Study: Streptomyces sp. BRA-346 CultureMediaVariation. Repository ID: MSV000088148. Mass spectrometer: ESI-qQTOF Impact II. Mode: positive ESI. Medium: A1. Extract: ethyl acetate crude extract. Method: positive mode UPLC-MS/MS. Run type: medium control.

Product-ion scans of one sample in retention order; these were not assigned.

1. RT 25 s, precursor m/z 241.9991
84.959 19
135.001 7
153.009 21
162.993 41
163.995 10
182.963 9
200.972 10
218.984 100
219.985 24
220.982 17

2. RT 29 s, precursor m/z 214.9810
119.035 21
121.944 8
136.062 100
136.967 8
137.047 6
139.954 7
154.978 10
157.965 21
172.988 53
174.985 16

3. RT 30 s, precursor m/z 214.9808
119.036 24
121.945 7
136.062 100
136.968 9
137.046 10
154.979 9
157.965 14
172.989 44
173.989 6
174.985 7

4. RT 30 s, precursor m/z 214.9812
92.025 4
119.036 26
136.062 100
136.969 5
137.046 24
154.977 9
157.965 11
172.988 41
173.990 4
174.985 6

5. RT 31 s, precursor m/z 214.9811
92.024 6
110.036 3
119.035 29
136.062 100
136.966 3
137.046 30
154.978 5
157.965 6
172.989 34
174.986 4

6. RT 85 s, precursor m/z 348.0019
120.045 15
151.978 5
164.987 5
165.994 9
168.963 6
182.998 5
244.011 4
269.987 16
287.998 100
289.001 5

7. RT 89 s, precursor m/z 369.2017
100.112 52
120.045 31
146.025 5
164.070 5
192.065 5
234.076 3
252.086 100
253.088 7
296.113 8
369.202 19

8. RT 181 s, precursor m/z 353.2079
100.112 75
120.045 38
162.056 12
168.926 8
220.087 6
236.091 100
237.094 9
280.114 7
281.118 6
353.206 14

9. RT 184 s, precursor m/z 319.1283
86.097 5
181.076 6
182.083 100
183.087 9
195.091 10
211.087 41
212.087 5
225.123 5
301.117 12
319.128 96

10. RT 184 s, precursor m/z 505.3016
116.107 5
120.045 10
164.071 100
165.074 7
253.154 73
254.158 9

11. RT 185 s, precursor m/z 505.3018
116.107 7
120.044 11
164.071 100
165.074 8
253.154 83
254.157 11

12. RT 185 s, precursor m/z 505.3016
116.107 7
120.045 11
164.071 100
165.074 9
253.154 75
254.158 10

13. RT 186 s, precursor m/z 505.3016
116.107 8
120.044 11
164.071 100
165.074 9
253.154 78
254.157 12

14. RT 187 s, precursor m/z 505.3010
116.107 7
120.045 10
164.071 100
165.074 9
253.154 74
254.157 12

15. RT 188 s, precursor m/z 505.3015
116.107 6
120.045 10
164.071 100
165.074 7
253.154 77
254.157 10

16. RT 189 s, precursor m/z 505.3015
116.107 6
120.045 8
164.071 100
165.073 7
253.154 77
254.157 10

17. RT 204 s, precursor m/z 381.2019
100.112 87
118.042 4
120.044 9
174.056 7
246.075 61
264.086 100
265.089 7
290.103 7
308.111 12
381.201 50

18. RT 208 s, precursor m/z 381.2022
100.112 84
101.115 6
120.045 15
246.076 61
247.082 4
264.086 100
265.089 7
290.108 9
308.111 8
381.202 47

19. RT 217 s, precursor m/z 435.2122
100.112 100
101.117 9
120.045 94
121.029 13
135.045 9
139.042 13
164.072 16
318.097 44
319.100 8
435.213 29

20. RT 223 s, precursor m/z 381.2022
72.082 5
100.112 100
120.044 17
146.061 6
246.075 42
247.079 8
264.086 65
265.093 9
308.111 6
381.202 36

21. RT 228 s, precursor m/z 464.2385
100.112 100
120.045 36
164.069 6
176.070 8
190.049 4
259.115 5
303.133 14
347.123 53
348.128 8
464.239 56

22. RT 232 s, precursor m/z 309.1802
100.112 84
101.115 4
104.050 4
120.045 11
132.045 54
176.071 6
192.065 100
193.069 9
194.081 16
236.091 16

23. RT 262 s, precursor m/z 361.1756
100.112 100
120.045 4
121.029 6
125.023 8
198.055 62
199.058 5
242.081 12
244.060 32
288.086 27
361.175 48

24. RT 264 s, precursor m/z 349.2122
72.081 3
100.112 62
120.045 6
146.060 10
161.084 9
174.055 20
232.096 100
233.100 8
276.122 10
349.211 13

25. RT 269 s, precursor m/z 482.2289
100.113 100
105.059 5
120.045 22
132.045 30
172.075 5
228.066 6
246.077 21
345.178 7
365.113 17
482.230 41

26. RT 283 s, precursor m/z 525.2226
100.112 100
101.115 5
120.046 5
121.027 4
130.066 3
240.065 4
244.062 8
292.096 4
408.106 10
525.223 52

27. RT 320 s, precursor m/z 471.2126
72.081 4
100.113 100
120.045 43
164.071 12
177.057 6
205.051 49
206.054 7
243.087 4
354.097 25
471.213 46

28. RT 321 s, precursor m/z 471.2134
100.112 100
120.044 35
164.071 13
177.054 12
205.050 59
207.065 4
354.097 37
355.098 4
398.126 5
471.213 54

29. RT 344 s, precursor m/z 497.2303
100.113 100
101.117 4
120.046 39
162.057 4
164.072 9
189.055 17
380.117 22
381.124 4
424.144 3
497.230 46

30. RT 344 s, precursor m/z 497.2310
72.081 4
100.112 100
101.115 4
120.045 42
162.054 5
164.068 4
189.054 19
380.117 21
424.143 5
497.228 39
